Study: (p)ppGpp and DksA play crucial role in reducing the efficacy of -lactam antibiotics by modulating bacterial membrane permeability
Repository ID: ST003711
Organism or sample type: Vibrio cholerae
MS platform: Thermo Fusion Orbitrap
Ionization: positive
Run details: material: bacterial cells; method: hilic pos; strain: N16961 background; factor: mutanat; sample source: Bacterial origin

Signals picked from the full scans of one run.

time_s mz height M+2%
52 603.4037 5.1e5 -
52 533.3499 4.0e5 -
52 371.1057 1.8e5 -
52 520.3553 1.2e5 -
54 504.3241 4.8e6 5
54 492.3241 1.6e6 5
54 545.3507 1.1e6 -
54 475.2975 5.5e5 4
54 532.3544 3.8e5 -
54 525.2532 3.8e5 -
54 417.1264 3.7e5 -
54 487.2974 3.0e5 -
54 403.1108 2.2e5 -
54 444.2992 2.0e5 -
54 513.2533 1.6e5 -
54 364.3422 1.6e5 -
54 343.0744 1.3e5 -
54 401.1525 1.0e5 -
56 460.2940 2.6e5 -
56 358.2411 2.5e5 -
56 336.3110 2.4e5 -
56 488.3254 2.3e5 7
56 416.2678 2.2e5 -
56 344.2255 1.5e5 -
56 380.3372 1.5e5 -
56 424.3634 1.2e5 -
56 468.3897 1.1e5 -
56 452.3947 1.0e5 -
56 408.3685 1.0e5 -
56 496.4210 9.4e4 -
56 481.2234 7.8e4 -
56 576.3778 7.6e4 -
56 732.5180 7.6e4 -
58 764.5439 4.3e6 13
58 575.5036 9.4e5 6
58 747.5165 3.5e5 7
58 792.5748 2.7e5 -
58 577.5194 1.2e5 -
59 738.5282 8.3e6 10
59 736.5128 2.9e6 -
59 549.4881 2.5e6 7
59 759.4575 1.0e6 9
59 721.5017 8.8e5 9
59 712.5127 7.9e5 10
59 547.4724 7.6e5 -
59 710.4969 6.0e5 -
59 785.4727 4.9e5 6
59 757.4416 3.6e5 -
59 523.4723 3.1e5 8
59 719.4859 2.6e5 -
59 521.4566 2.0e5 -
59 733.4423 1.0e5 -
59 731.4264 7.7e4 -
59 743.4837 7.5e4 -
61 680.4802 1.3e5 -
63 543.3428 1.2e5 -
65 392.2549 4.9e5 -
65 512.5038 4.4e5 -
65 409.2808 4.1e5 -
65 502.3163 3.9e5 -
65 427.2468 2.8e5 33
65 540.5351 2.6e5 -
65 484.4725 2.0e5 -
65 523.2456 1.7e5 -
65 456.4415 1.4e5 -
65 784.5328 1.2e5 -
65 407.3013 1.2e5 -
65 364.3417 7.4e4 -
66 393.2862 1.8e8 2
66 376.2598 3.6e7 2
66 768.5385 3.0e7 11
66 414.2155 6.6e6 20
66 789.4672 3.5e6 11
66 751.5115 3.0e6 11
66 434.3126 2.3e6 3
66 512.4158 7.8e5 -
66 584.4733 6.9e5 -
66 540.4471 6.8e5 -
66 468.3896 6.7e5 -
66 424.3634 6.5e5 -
66 496.4209 5.9e5 -
66 628.4995 5.6e5 -
66 452.3947 3.8e5 -
66 380.3369 3.5e5 -
66 398.2415 3.3e5 -
66 773.4935 3.0e5 -
66 391.2224 2.1e5 -
66 395.3663 2.0e5 -
66 809.5645 2.0e5 -
66 489.3186 1.9e5 -
66 445.2927 1.7e5 -
66 518.3114 1.7e5 -
66 555.2356 1.7e5 -
66 408.3680 1.7e5 -
66 477.3434 1.6e5 -
66 517.3503 1.6e5 -
66 353.1963 1.5e5 -
66 539.2406 1.4e5 -
66 473.3244 1.3e5 -
66 336.3108 1.3e5 -
66 605.4027 1.3e5 -
66 561.3767 1.3e5 -
66 291.1939 1.2e5 -
66 649.4290 1.1e5 -
66 796.5692 1.1e5 -
66 112.8958 9.9e4 -
66 501.2847 9.6e4 -
66 401.2671 8.5e4 -
66 363.3099 8.4e4 -
66 361.2364 7.3e4 -
68 432.2383 6.5e6 3
68 453.1675 5.0e6 6
68 415.2116 4.0e6 6
68 473.2647 2.8e6 -
68 421.3173 1.2e6 4
68 556.4419 6.8e5 -
68 600.4682 6.1e5 -
68 460.2695 5.9e5 -
68 644.4944 5.0e5 -
68 449.3488 4.9e5 -
68 672.5256 4.6e5 -
68 716.5519 3.9e5 -
68 272.2585 3.9e5 -
68 688.5207 3.8e5 -
68 517.2798 3.3e5 -
68 732.5466 2.4e5 -
68 760.5786 1.9e5 -
68 577.3715 1.9e5 -
68 533.3451 1.8e5 -
68 804.6043 1.6e5 -
68 499.2691 1.6e5 -
68 776.5731 1.4e5 -
68 693.4548 1.3e5 -
68 515.2640 1.2e5 -
68 534.3062 1.1e5 -
68 300.2897 1.1e5 -
68 664.4630 9.8e4 -
68 531.2588 8.2e4 -
68 281.1385 7.7e4 -
68 848.6306 7.3e4 -
70 238.0993 2.3e5 -
70 448.2329 1.6e5 -
70 533.2745 1.1e5 -
70 469.1626 1.1e5 -
70 244.2271 9.8e4 -
70 730.2297 9.2e4 -
70 431.2067 8.5e4 -
70 463.3429 7.3e4 -
72 511.3031 2.4e5 -
72 311.2581 1.8e5 -
72 493.2924 1.5e5 -
72 447.2013 1.3e5 -
72 449.2663 1.2e5 -
72 429.1908 1.1e5 -
72 313.2737 9.6e4 -
72 483.3063 7.8e4 -
74 485.2873 6.3e5 -
74 483.2717 5.0e5 -
74 467.2768 3.9e5 -
74 465.2611 3.0e5 -
74 501.3533 2.1e5 -
74 345.1310 1.8e5 -
74 521.2276 1.4e5 -
74 447.2506 8.6e4 -
74 139.9147 7.2e4 -
75 316.2119 9.4e5 -
75 251.1853 9.2e4 -
77 332.2795 1.5e5 -
77 744.5536 1.5e5 -
77 730.5379 1.0e5 -
77 499.3377 7.6e4 -
79 290.2691 8.7e6 -
79 690.5070 5.5e6 8
79 688.4913 3.7e6 -
79 716.5224 3.2e6 8
79 485.3585 1.1e6 4
79 662.4754 9.7e5 -
79 664.4915 6.8e5 9
79 351.2490 4.8e5 -
79 728.4627 3.2e5 -
79 399.3582 3.0e5 -
79 371.3269 2.9e5 -
79 754.4782 2.0e5 -
79 726.4468 1.9e5 -
79 272.2585 1.9e5 -
79 660.4597 1.9e5 -
79 258.2428 1.1e5 -
79 260.2585 1.0e5 -
79 334.2952 9.9e4 -
79 634.4440 8.0e4 -
79 706.5019 7.7e4 -
79 636.4600 7.2e4 -
81 304.3000 9.2e6 -
81 274.2742 3.7e6 1
81 332.3313 2.3e6 -
81 452.2773 2.2e6 -
81 454.2928 1.1e6 -
81 243.1830 8.3e5 -
81 302.3055 8.0e5 -
81 480.3085 6.6e5 -
81 306.2639 5.8e5 -
81 330.3367 3.5e5 -
81 343.2956 3.2e5 -
81 318.3003 3.2e5 -
81 364.2611 2.3e5 -
81 256.2999 2.0e5 -
81 521.3352 1.7e5 30
81 490.2331 1.5e5 -
81 581.2395 1.3e5 -
81 356.3523 1.3e5 -
81 358.3680 1.1e5 -
81 262.2377 9.5e4 -
81 583.2555 8.8e4 -
81 584.3565 8.1e4 -
82 246.2428 3.8e5 -
84 340.2596 9.7e5 2
84 453.3436 6.8e5 3
84 566.4276 3.5e5 6
84 378.2154 2.7e5 6
84 398.3126 2.2e5 -
84 491.2994 2.1e5 7
84 604.3835 1.1e5 -
84 511.3967 1.1e5 -
86 298.0970 1.1e6 5
86 227.1755 1.0e6 -
86 285.2286 4.5e5 -
86 265.1313 2.7e5 8
86 140.0020 8.7e4 -
86 181.0285 7.6e4 -
86 233.0786 7.5e4 -
88 136.9402 1.7e5 -
88 195.1227 7.3e4 -
91 112.8959 2.9e5 -
91 114.8928 9.2e4 -
95 123.0554 4.2e6 -
95 124.0587 2.7e5 -
98 754.9258 1.4e5 -
98 756.9229 1.0e5 -
98 752.9287 1.0e5 -
98 775.8551 7.7e4 -
100 311.0986 1.7e5 -
102 79.0214 2.1e5 -
105 302.3054 8.8e4 -
107 168.0655 1.2e5 -
114 735.9933 2.7e5 63
116 733.9962 3.5e5 -
116 731.9991 2.8e5 -
116 739.9877 7.5e4 36
121 218.2115 4.3e5 -
128 393.2862 5.2e6 2
128 376.2596 1.1e6 2
128 432.2382 7.1e5 -
128 415.2116 4.6e5 -
128 434.3126 1.4e5 -
128 452.2773 8.0e4 -
132 550.0633 1.6e5 -
132 871.0780 8.5e4 -
134 552.0603 3.7e5 -
134 551.0618 2.1e5 -
134 444.0568 1.7e5 -
134 874.0735 1.5e5 66
134 289.0411 1.1e5 -
134 395.0477 9.5e4 -
136 713.0674 4.3e6 80
136 711.0703 3.7e6 -
136 717.0612 2.0e6 42
136 709.0733 1.9e6 -
136 338.0503 5.5e5 -
136 285.0471 5.2e5 -
136 707.0760 4.6e5 -
136 340.0474 4.4e5 -
136 283.0500 3.3e5 -
136 287.0441 3.2e5 -
136 336.0532 2.7e5 -
136 721.0549 2.6e5 26
136 177.0435 2.4e5 -
136 179.0406 2.3e5 -
136 499.0570 2.0e5 76
136 342.0444 1.9e5 -
136 391.0535 1.8e5 -
136 393.0506 1.8e5 -
136 497.0600 1.6e5 -
136 605.0636 1.3e5 99
136 660.0638 1.0e5 69
136 658.0667 9.2e4 -
136 503.0511 7.5e4 -
137 553.0588 3.0e5 -
137 554.0573 3.0e5 40
137 716.0607 2.5e5 -
137 446.0538 2.0e5 62
137 873.0751 1.6e5 -
137 872.0765 1.3e5 -
137 181.0376 7.3e4 -
141 730.0021 1.5e5 -
144 326.1097 1.2e6 1
144 754.9257 1.2e5 -
144 756.9228 9.8e4 -
144 752.9286 9.5e4 -
144 152.0567 9.3e4 -
146 137.0459 5.2e6 -
146 136.0620 7.3e5 -
146 273.0843 2.1e5 -
146 193.1434 7.5e4 -
148 124.0394 3.1e6 -
148 231.1703 8.3e4 -
148 176.0050 7.7e4 -
150 272.1003 1.5e5 -
150 170.0924 8.4e4 -
150 311.0402 8.2e4 11
151 414.2153 1.2e5 16
151 434.3127 1.1e5 -
155 733.9964 9.7e4 -
155 735.9935 8.4e4 -
155 432.2381 7.7e4 -
159 175.0018 1.5e6 8
159 159.0278 1.9e5 -
160 364.0654 2.2e5 -
160 269.1074 1.9e5 -
160 246.2064 8.1e4 -
162 332.3314 1.2e6 3
167 268.1042 1.7e6 -
171 304.3001 7.8e6 2
171 276.1080 1.7e6 1
171 314.0639 1.5e6 7
171 298.0898 3.1e5 -
171 334.1609 2.6e5 -
171 321.1656 1.0e5 -
171 352.0196 8.7e4 -
178 302.1964 1.0e7 1
178 220.1181 5.1e5 -
178 258.1700 2.3e5 -
180 402.2124 9.9e4 -
180 446.2609 9.0e4 -
182 139.0503 1.1e6 -
182 231.1340 2.0e5 -
182 219.1340 1.7e5 -
182 285.0830 1.1e5 -
182 289.1871 8.7e4 -
182 269.0898 7.9e4 -
183 256.3000 6.4e5 -
185 150.0066 5.0e5 8
185 372.2435 3.6e5 -
185 261.0497 1.1e5 8
187 223.0939 4.0e6 -
187 162.0761 1.2e5 -
187 224.0909 9.3e4 -
189 112.0507 6.0e6 -
189 230.2479 4.0e5 -
189 113.0540 2.4e5 -
189 74.0966 9.7e4 -
189 377.1456 7.3e4 -
190 288.2534 3.5e5 -
190 202.2165 1.1e5 -
190 238.2278 8.5e4 -
192 244.2271 1.3e5 -
192 174.1853 1.1e5 -
192 134.0326 8.7e4 -
192 130.1591 8.4e4 -
197 380.1313 1.4e5 -
203 221.1696 2.2e5 -
203 441.3324 1.1e5 -
210 307.0439 6.3e5 8
210 137.0458 3.8e5 -
210 269.0879 2.5e5 -
212 246.2427 8.5e4 -
217 202.1801 1.6e7 1
217 439.3295 1.5e5 29
226 152.0567 2.3e6 -
226 303.1061 8.4e4 -
229 153.0601 1.4e5 -
229 227.9684 9.1e4 -
231 302.1964 2.5e6 1
231 341.0620 1.3e5 -
235 174.0386 1.4e5 -
236 190.0127 1.3e6 8
245 139.0504 6.5e5 -
249 194.9457 1.6e5 17
256 112.0507 1.4e5 -
256 137.0459 9.2e4 -
267 150.1126 5.1e5 -
274 112.8958 2.4e5 -
279 166.0864 5.1e5 -
279 120.0809 1.4e5 -
281 360.2130 1.1e5 -
288 132.1021 7.2e5 -
288 86.0966 1.5e5 -
290 479.1873 1.3e5 -
290 517.1432 9.0e4 -
293 322.0551 7.9e5 8
293 152.0568 2.7e5 -
295 284.0992 9.8e5 -
297 306.0809 8.1e4 -
300 286.1762 1.8e5 -
306 247.0578 4.3e5 -
306 136.0619 1.5e5 -
306 285.0137 1.2e5 -
306 322.9696 1.2e5 -
307 375.2618 5.9e5 -
307 749.5159 2.1e5 -
307 152.0567 1.3e5 -
